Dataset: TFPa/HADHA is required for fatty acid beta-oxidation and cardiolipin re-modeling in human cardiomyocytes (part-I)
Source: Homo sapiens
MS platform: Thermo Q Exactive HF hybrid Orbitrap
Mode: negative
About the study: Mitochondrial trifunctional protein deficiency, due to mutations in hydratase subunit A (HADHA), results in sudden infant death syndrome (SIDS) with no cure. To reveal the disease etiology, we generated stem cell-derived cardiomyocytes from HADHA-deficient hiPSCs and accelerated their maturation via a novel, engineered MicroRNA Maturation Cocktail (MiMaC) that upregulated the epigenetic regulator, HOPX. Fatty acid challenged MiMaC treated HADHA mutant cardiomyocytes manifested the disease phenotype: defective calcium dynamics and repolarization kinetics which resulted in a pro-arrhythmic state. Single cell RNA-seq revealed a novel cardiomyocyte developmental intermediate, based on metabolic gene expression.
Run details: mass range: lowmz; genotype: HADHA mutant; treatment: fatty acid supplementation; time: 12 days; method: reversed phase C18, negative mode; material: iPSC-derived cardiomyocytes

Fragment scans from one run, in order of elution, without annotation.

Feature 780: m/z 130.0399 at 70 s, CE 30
89.013 23
101.124 10
130.039 100

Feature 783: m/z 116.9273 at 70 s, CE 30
73.028 1
90.008 3
99.925 25
116.927 100

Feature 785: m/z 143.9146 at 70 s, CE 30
99.925 100
143.914 6

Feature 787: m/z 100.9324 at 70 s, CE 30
99.925 78
100.925 13
100.932 100
100.966 2

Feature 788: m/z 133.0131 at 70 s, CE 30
71.013 34
115.003 100
133.013 32

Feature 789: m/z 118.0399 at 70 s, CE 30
77.047 8
91.029 50
100.925 19
118.040 100

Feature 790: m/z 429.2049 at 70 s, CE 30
76.310 4
81.135 4
97.135 4
106.428 4
205.159 100
220.754 5
266.384 5
313.580 5

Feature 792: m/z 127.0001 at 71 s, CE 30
70.657 96
80.926 100

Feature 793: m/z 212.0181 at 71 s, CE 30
92.049 29
134.027 7
136.043 22
141.000 30
146.096 49
148.112 100
156.012 20

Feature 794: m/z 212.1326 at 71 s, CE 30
92.049 28
134.027 6
136.043 23
141.000 32
146.096 48
148.112 100
156.011 20

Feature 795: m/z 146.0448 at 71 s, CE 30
102.055 100
128.034 26
146.045 16

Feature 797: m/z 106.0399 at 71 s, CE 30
70.184 3
82.360 3
90.008 3
106.040 100

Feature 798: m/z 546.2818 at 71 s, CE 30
196.038 11
267.233 100
464.279 43

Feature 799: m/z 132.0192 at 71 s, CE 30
77.013 49
88.039 100
91.029 20
115.003 15

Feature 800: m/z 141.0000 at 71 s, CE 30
78.711 63
79.839 61
86.412 69
89.851 68
96.158 64
114.009 100
118.470 73
135.257 65

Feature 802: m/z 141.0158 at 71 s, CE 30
97.600 14
114.009 21
141.020 100

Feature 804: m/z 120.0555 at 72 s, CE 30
105.032 5
107.523 5
120.055 100

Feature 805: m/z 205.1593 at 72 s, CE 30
162.893 1
205.159 100

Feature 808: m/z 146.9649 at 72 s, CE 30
83.312 96
124.513 100
143.367 93

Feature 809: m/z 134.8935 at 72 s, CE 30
75.901 1
99.924 2
134.894 100

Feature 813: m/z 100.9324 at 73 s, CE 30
99.925 80
100.932 100

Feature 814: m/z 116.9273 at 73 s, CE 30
73.028 1
90.008 2
99.925 23
116.927 100

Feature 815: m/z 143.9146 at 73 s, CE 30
99.925 100
143.915 5

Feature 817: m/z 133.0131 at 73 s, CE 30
71.013 38
90.873 5
115.003 100
133.013 30

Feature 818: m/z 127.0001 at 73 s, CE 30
84.330 96
122.309 100

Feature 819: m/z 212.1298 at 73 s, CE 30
92.049 29
136.043 22
141.000 29
146.096 44
148.112 100
156.012 20

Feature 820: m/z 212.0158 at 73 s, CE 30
92.049 28
134.027 5
136.043 21
141.000 29
146.097 41
148.112 100
156.011 22
212.013 6

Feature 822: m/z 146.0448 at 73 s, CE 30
102.055 100
128.034 25
138.924 11

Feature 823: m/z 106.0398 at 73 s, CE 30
70.953 2
71.348 3
101.688 2
106.040 100

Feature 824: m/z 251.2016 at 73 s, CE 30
163.185 1
206.127 1
233.191 1
251.202 100

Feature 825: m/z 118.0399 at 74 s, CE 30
91.029 42
100.925 36
118.040 100

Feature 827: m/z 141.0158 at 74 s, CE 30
90.220 21
141.019 100

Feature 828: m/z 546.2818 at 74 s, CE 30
196.037 12
267.233 100
464.278 43

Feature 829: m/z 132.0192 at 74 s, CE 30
77.013 58
88.039 100
91.029 46
115.002 15
132.019 13

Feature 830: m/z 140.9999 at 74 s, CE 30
70.287 82
84.386 100
132.211 78

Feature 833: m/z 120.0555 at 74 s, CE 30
108.081 5
116.077 5
120.056 100

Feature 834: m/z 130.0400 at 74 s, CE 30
78.042 14
89.013 55
117.111 13
130.039 100

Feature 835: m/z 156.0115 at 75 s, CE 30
78.972 2
79.980 3
92.049 48
129.045 2
156.012 100

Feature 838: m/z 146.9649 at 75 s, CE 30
73.611 82
74.370 82
76.904 100
106.517 97

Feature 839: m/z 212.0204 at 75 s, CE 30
92.049 28
136.042 20
141.001 28
146.097 42
148.112 100
156.012 22
